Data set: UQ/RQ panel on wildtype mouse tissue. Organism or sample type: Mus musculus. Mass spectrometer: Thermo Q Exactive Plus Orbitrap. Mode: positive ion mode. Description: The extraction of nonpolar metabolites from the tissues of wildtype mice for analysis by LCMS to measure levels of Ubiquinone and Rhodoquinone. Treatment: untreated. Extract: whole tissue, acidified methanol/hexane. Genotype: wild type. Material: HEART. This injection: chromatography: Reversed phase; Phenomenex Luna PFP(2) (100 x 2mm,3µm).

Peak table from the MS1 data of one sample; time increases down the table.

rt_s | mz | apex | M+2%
529 | 857.660 | 1.7e4 | -
529 | 887.694 | 1.6e4 | -
529 | 865.673 | 1.5e4 | -
529 | 753.504 | 1.3e4 | -
529 | 647.481 | 1.3e4 | -
529 | 811.571 | 1.1e4 | -
529 | 938.732 | 2.4e4 | -
529 | 951.670 | 1.8e4 | -
529 | 940.748 | 1.6e4 | -
529 | 845.613 | 1.2e4 | -
529 | 879.597 | 2.7e4 | -
529 | 881.660 | 2.1e4 | -
529 | 861.607 | 2.0e4 | -
529 | 915.715 | 1.9e4 | -
529 | 914.741 | 1.8e4 | -
529 | 865.682 | 1.6e4 | -
529 | 716.550 | 1.3e4 | -
529 | 967.651 | 1.3e4 | -
529 | 846.621 | 1.2e4 | -
529 | 926.711 | 1.2e4 | -
529 | 901.678 | 1.1e4 | -
529 | 639.419 | 1.4e4 | -
529 | 813.629 | 1.4e4 | -
529 | 793.577 | 1.2e4 | -
529 | 787.593 | 1.1e4 | -
530 | 638.616 | 1.9e4 | -
530 | 949.637 | 1.4e4 | -
530 | 748.546 | 1.2e4 | -
530 | 677.477 | 1.5e4 | -
530 | 710.513 | 1.3e4 | -
530 | 647.468 | 1.3e4 | -
530 | 649.444 | 1.8e4 | -
530 | 889.641 | 1.5e4 | -
530 | 814.640 | 1.2e4 | -
530 | 635.464 | 2.0e4 | -
530 | 727.464 | 1.7e4 | -
530 | 880.601 | 1.5e4 | -
530 | 857.667 | 1.4e4 | -
530 | 638.603 | 1.7e4 | -
530 | 810.551 | 1.3e4 | -
530 | 924.748 | 1.2e4 | -
531 | 601.470 | 1.1e4 | -
531 | 670.424 | 1.1e4 | -
531 | 614.491 | 1.7e4 | -
531 | 649.439 | 1.9e4 | -
531 | 757.463 | 1.3e4 | -
531 | 642.513 | 1.8e4 | -
531 | 908.682 | 2.3e4 | -
531 | 723.507 | 1.7e4 | -
531 | 951.689 | 1.6e4 | -
531 | 889.659 | 1.6e4 | -
531 | 801.600 | 1.5e4 | -
531 | 701.410 | 1.3e4 | -
532 | 902.679 | 1.1e4 | -
532 | 855.631 | 1.2e4 | -
532 | 839.643 | 1.2e4 | -
532 | 792.594 | 1.2e4 | -
532 | 748.549 | 1.1e4 | -
532 | 881.646 | 2.6e4 | -
532 | 871.727 | 2.4e4 | -
532 | 936.716 | 2.4e4 | -
532 | 886.704 | 2.1e4 | -
532 | 914.728 | 1.9e4 | -
532 | 857.668 | 1.7e4 | -
532 | 949.641 | 1.7e4 | -
532 | 880.601 | 1.6e4 | -
532 | 951.674 | 1.5e4 | -
532 | 872.745 | 1.5e4 | -
532 | 626.398 | 1.5e4 | -
532 | 647.473 | 1.4e4 | -
532 | 813.611 | 1.3e4 | -
532 | 693.465 | 1.3e4 | -
532 | 945.735 | 1.2e4 | -
532 | 796.541 | 1.1e4 | -
533 | 841.685 | 1.7e4 | -
533 | 687.403 | 1.2e4 | -
533 | 862.603 | 1.2e4 | -
533 | 793.578 | 1.2e4 | -
533 | 661.496 | 1.1e4 | -
533 | 881.656 | 1.6e4 | -
533 | 840.660 | 1.3e4 | -
533 | 949.658 | 1.2e4 | -
533 | 660.490 | 1.2e4 | -
533 | 635.456 | 1.6e4 | -
533 | 619.429 | 1.3e4 | -
533 | 644.499 | 2.7e4 | -
533 | 638.616 | 1.7e4 | -
533 | 865.685 | 1.3e4 | -
533 | 801.596 | 1.3e4 | -
533 | 810.567 | 1.2e4 | -
533 | 707.481 | 1.2e4 | -
533 | 845.622 | 1.2e4 | -
534 | 750.532 | 1.2e4 | -
534 | 767.533 | 1.2e4 | -
534 | 737.552 | 2.6e4 | -
534 | 632.637 | 1.7e4 | -
534 | 967.683 | 1.2e4 | -
534 | 611.619 | 1.1e4 | -
534 | 666.460 | 1.1e4 | -
534 | 773.447 | 2.8e4 | -
534 | 882.663 | 1.8e4 | -
534 | 619.437 | 1.7e4 | -
534 | 635.466 | 1.7e4 | -
534 | 836.582 | 1.6e4 | -
534 | 846.625 | 1.2e4 | -
534 | 774.580 | 1.1e4 | -
534 | 819.597 | 1.9e4 | -
534 | 880.620 | 1.5e4 | -
534 | 647.476 | 1.4e4 | -
534 | 889.647 | 1.4e4 | -
534 | 787.600 | 1.1e4 | -
535 | 629.499 | 1.1e4 | -
535 | 632.647 | 2.0e4 | -
535 | 841.668 | 1.8e4 | -
535 | 941.724 | 1.7e4 | -
535 | 649.449 | 1.7e4 | -
535 | 924.775 | 2.1e4 | -
535 | 861.592 | 1.3e4 | -
535 | 839.649 | 1.2e4 | -
535 | 638.603 | 1.6e4 | -
535 | 777.585 | 1.1e4 | -
535 | 901.693 | 1.1e4 | -
536 | 881.632 | 1.5e4 | -
536 | 751.522 | 1.5e4 | -
536 | 611.608 | 1.2e4 | -
536 | 811.573 | 1.2e4 | -
536 | 802.595 | 1.1e4 | -
536 | 716.553 | 1.7e4 | -
536 | 633.451 | 1.5e4 | -
536 | 639.410 | 1.3e4 | -
536 | 621.438 | 2.6e4 | -
536 | 632.639 | 2.1e4 | -
536 | 927.708 | 1.8e4 | -
536 | 619.429 | 1.4e4 | -
536 | 929.704 | 1.4e4 | -
536 | 840.678 | 1.3e4 | -
536 | 690.528 | 1.2e4 | -
536 | 747.524 | 1.1e4 | -
536 | 879.602 | 2.5e4 | -
536 | 614.490 | 1.6e4 | -
536 | 865.677 | 1.6e4 | -
536 | 750.533 | 1.5e4 | -
536 | 791.555 | 1.3e4 | -
536 | 838.609 | 1.1e4 | -
537 | 898.748 | 2.3e4 | -
537 | 953.726 | 1.2e4 | -
537 | 727.456 | 1.5e4 | -
537 | 617.470 | 1.1e4 | -
537 | 934.881 | 1.4e4 | -
537 | 746.559 | 1.1e4 | -
537 | 648.477 | 1.1e4 | -
537 | 836.581 | 1.5e4 | -
537 | 693.468 | 1.5e4 | -
537 | 880.604 | 1.5e4 | -
537 | 619.438 | 1.5e4 | -
537 | 753.504 | 1.4e4 | -
537 | 750.521 | 1.4e4 | -
537 | 767.528 | 1.1e4 | -
537 | 632.648 | 1.8e4 | -
538 | 619.430 | 1.6e4 | -
538 | 757.462 | 1.5e4 | -
538 | 889.646 | 1.4e4 | -
538 | 950.661 | 1.3e4 | -
538 | 864.631 | 1.2e4 | -
538 | 841.679 | 1.6e4 | -
538 | 732.548 | 1.3e4 | -
538 | 743.432 | 1.1e4 | -
538 | 863.617 | 2.3e4 | -
538 | 908.684 | 2.3e4 | -
538 | 934.695 | 2.1e4 | -
538 | 924.750 | 2.1e4 | -
538 | 931.682 | 2.0e4 | -
538 | 941.726 | 1.9e4 | -
538 | 635.465 | 1.8e4 | -
538 | 951.672 | 1.8e4 | -
538 | 889.665 | 1.5e4 | -
538 | 801.597 | 1.5e4 | -
538 | 865.687 | 1.5e4 | -
538 | 927.709 | 2.1e4 | -
538 | 905.636 | 2.0e4 | -
538 | 902.695 | 1.3e4 | -
538 | 673.524 | 1.1e4 | -
538 | 621.433 | 2.2e4 | -
538 | 658.510 | 1.6e4 | -
538 | 787.589 | 1.3e4 | -
538 | 732.559 | 1.3e4 | -
538 | 946.725 | 1.2e4 | -
538 | 669.623 | 1.5e4 | -
538 | 862.607 | 1.2e4 | -
538 | 788.600 | 1.3e4 | -
538 | 813.623 | 1.2e4 | -
539 | 788.614 | 1.4e4 | -
539 | 967.650 | 1.3e4 | -
539 | 796.541 | 1.3e4 | -
539 | 872.740 | 1.3e4 | -
539 | 793.583 | 1.2e4 | -
539 | 929.716 | 1.1e4 | -
539 | 686.395 | 2.0e4 | -
539 | 915.706 | 1.9e4 | -
539 | 638.603 | 1.9e4 | -
